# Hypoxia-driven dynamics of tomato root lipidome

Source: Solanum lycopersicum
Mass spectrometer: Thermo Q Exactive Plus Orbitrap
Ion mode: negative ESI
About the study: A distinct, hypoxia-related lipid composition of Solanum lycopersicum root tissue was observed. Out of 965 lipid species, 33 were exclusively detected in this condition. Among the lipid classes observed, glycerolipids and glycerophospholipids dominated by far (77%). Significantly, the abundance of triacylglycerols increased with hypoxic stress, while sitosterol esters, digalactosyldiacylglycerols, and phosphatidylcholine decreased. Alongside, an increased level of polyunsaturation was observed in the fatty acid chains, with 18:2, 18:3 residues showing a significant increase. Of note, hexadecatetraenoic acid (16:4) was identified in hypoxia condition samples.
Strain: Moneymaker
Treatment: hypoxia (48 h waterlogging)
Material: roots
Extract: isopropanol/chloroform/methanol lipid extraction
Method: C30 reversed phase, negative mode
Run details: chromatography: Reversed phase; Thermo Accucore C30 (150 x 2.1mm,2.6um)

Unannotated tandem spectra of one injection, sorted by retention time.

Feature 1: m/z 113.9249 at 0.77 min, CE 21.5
mz,intensity
113.925,100
68.994,15
97.930,14
69.998,13
56.922,2

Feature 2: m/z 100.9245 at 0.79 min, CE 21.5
mz,intensity
100.932,100
100.925,72
99.924,47
100.902,1

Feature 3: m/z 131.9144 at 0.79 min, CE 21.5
mz,intensity
115.919,100
99.924,23
70.887,10
100.932,5

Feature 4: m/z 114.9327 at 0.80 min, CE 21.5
mz,intensity
114.933,100
99.924,64
97.930,9
68.994,7
83.006,2

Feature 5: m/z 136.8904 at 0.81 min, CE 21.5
mz,intensity
136.891,100
93.033,6
93.045,3
109.949,2

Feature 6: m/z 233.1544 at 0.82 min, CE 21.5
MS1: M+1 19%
mz,intensity
233.154,100
71.083,9
71.079,4
159.065,3
83.048,2
107.113,2
66.009,2

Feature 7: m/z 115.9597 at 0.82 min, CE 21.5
mz,intensity
99.924,100
115.960,6

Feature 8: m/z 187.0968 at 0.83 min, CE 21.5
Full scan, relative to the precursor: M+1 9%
mz,intensity
187.097,100
125.096,48
113.925,18
99.924,11
97.930,8
98.938,6
102.955,6
142.928,6
140.886,5
116.927,5
115.919,4
74.950,3
158.892,3
108.024,2

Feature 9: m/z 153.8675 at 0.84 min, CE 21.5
mz,intensity
153.867,100
94.924,33
96.921,19
138.862,9

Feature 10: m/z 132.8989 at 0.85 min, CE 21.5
mz,intensity
115.919,100
132.899,10
100.932,6
116.920,3

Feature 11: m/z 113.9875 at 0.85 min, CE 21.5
mz,intensity
68.994,100
69.998,91
70.059,80
97.930,53
113.988,21
56.067,8
59.993,7

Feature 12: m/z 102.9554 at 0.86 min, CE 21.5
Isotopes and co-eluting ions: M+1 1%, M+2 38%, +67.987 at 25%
mz,intensity
57.033,100
102.955,87
74.960,82
59.049,27
100.924,11

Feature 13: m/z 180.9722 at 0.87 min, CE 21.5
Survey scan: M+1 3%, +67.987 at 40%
mz,intensity
112.984,100
149.023,5

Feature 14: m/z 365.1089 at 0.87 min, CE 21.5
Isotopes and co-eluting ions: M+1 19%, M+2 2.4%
mz,intensity
131.034,100
103.039,80
57.033,29
59.049,29
158.974,13
92.926,6
277.122,6
115.919,6
102.956,3
329.125,3
228.902,3

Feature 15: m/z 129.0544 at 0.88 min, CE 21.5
mz,intensity
67.017,100
57.033,85
129.054,79
85.028,30
55.017,10
68.997,9
101.059,8
61.987,7
72.991,6
99.924,5
87.007,5
101.023,4
79.947,4

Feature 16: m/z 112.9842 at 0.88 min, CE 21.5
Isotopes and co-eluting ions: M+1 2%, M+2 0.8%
mz,intensity
68.994,100
112.984,14
84.989,7

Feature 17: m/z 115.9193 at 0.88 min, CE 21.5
mz,intensity
115.919,100
99.924,10

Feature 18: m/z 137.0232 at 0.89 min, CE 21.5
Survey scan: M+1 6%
mz,intensity
137.023,100
93.033,5
70.074,2
93.044,1

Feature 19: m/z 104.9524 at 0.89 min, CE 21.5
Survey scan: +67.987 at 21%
mz,intensity
104.952,100
76.957,56
84.102,14

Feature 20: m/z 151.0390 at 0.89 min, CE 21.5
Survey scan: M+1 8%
mz,intensity
151.039,100
149.023,37
92.927,18
121.028,10
107.049,3
123.044,1
136.015,1
133.028,1

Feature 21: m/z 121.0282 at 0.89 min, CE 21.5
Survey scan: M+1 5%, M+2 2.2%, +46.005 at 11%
mz,intensity
121.028,100
69.922,1
69.926,1

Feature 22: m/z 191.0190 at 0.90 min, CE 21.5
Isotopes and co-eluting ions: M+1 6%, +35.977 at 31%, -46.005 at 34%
mz,intensity
129.018,100
57.033,15
85.028,14
99.007,11
191.019,7
102.947,3
71.012,2

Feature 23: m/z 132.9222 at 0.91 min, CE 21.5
mz,intensity
115.919,100
132.922,21
100.932,5
116.920,4

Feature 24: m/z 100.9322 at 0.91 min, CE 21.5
mz,intensity
100.932,100
99.924,32
100.925,19
101.023,2
101.059,1
100.904,1

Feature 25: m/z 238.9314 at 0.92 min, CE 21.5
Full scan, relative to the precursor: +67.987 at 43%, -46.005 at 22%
mz,intensity
102.955,100
112.984,9
195.138,5
151.112,3

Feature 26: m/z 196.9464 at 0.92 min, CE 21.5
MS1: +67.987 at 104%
mz,intensity
112.984,100
129.054,8
182.004,6
153.091,4
165.018,4

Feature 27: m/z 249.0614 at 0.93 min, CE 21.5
mz,intensity
112.984,100
161.045,7
117.054,5
136.047,3
180.972,3
115.002,2

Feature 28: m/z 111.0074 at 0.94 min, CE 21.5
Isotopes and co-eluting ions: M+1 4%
mz,intensity
83.012,100
111.007,35
55.017,9
96.920,4

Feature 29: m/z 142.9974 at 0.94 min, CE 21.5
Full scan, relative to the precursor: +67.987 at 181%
mz,intensity
142.997,100
113.925,28
71.012,24
124.987,14
98.938,12
99.043,7
59.012,7
87.007,7

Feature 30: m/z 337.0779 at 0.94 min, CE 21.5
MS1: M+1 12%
mz,intensity
131.034,100
103.039,70
57.033,23
59.049,17
291.142,8
103.002,5
293.139,4
75.007,3
149.060,3
161.045,2
215.808,2

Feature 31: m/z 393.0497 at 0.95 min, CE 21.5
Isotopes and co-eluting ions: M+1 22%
mz,intensity
158.974,100
115.919,38
355.105,29
159.029,17
175.039,16
100.932,13
193.050,12
104.952,9
159.065,8
185.117,7
187.097,6
151.039,6
217.049,5
195.066,5
329.149,4
57.033,4
125.059,4
112.984,3

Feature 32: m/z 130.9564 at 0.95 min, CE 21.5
mz,intensity
115.919,100
113.925,77
100.932,38
57.033,35
87.043,34
85.064,32
59.049,17
99.924,15
127.048,10
50.064,10
55.920,8

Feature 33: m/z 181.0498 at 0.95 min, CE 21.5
mz,intensity
112.984,100
181.050,30
149.023,27

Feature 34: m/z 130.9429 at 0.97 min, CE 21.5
mz,intensity
115.919,100
85.064,45
100.932,44
113.925,39
57.033,16
99.924,12
87.043,12
101.059,7
116.919,6
59.012,6
130.943,5
98.937,4
115.058,3
123.132,3

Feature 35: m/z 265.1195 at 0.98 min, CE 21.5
mz,intensity
112.984,100
219.114,22
129.018,7
237.149,7
237.076,5
180.972,3
221.154,3
221.117,3
221.082,3
247.133,2
99.007,2
151.039,2
159.029,2
111.008,2

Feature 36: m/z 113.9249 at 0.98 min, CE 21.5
mz,intensity
113.925,100
68.994,31
69.998,31
97.930,13
85.069,2

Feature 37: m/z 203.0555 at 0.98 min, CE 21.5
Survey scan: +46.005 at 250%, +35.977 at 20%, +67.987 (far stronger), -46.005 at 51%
mz,intensity
171.102,100
115.002,19
59.012,17
141.091,16
57.033,15
71.012,13
100.987,13
127.974,10
99.007,10
203.055,8
172.039,7
87.007,6
142.997,6
185.081,6
103.038,5
59.049,5
135.029,4
124.003,4
144.029,4
118.929,4
101.023,4
129.054,4
81.033,3
99.924,3
115.919,3
85.028,3
145.049,3
157.049,2
138.868,2
139.033,2
159.120,2
141.142,2

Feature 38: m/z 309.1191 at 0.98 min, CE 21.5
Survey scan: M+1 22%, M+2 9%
mz,intensity
147.044,100
75.007,31
291.196,20
101.059,18
291.163,10
99.008,7
171.102,6
236.106,6
59.012,6
265.180,6
161.060,5
265.143,5
126.017,5
53.973,4

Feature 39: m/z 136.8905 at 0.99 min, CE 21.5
mz,intensity
136.891,100
93.033,38

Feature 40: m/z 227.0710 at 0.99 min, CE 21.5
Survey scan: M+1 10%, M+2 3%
mz,intensity
227.071,100
121.028,7
183.138,5
72.992,5
209.118,4
181.086,3
158.976,3
93.033,2
139.112,2
183.102,2
165.128,2
165.091,1
99.007,1
159.102,1
173.008,1
137.096,1
115.920,1
199.133,1
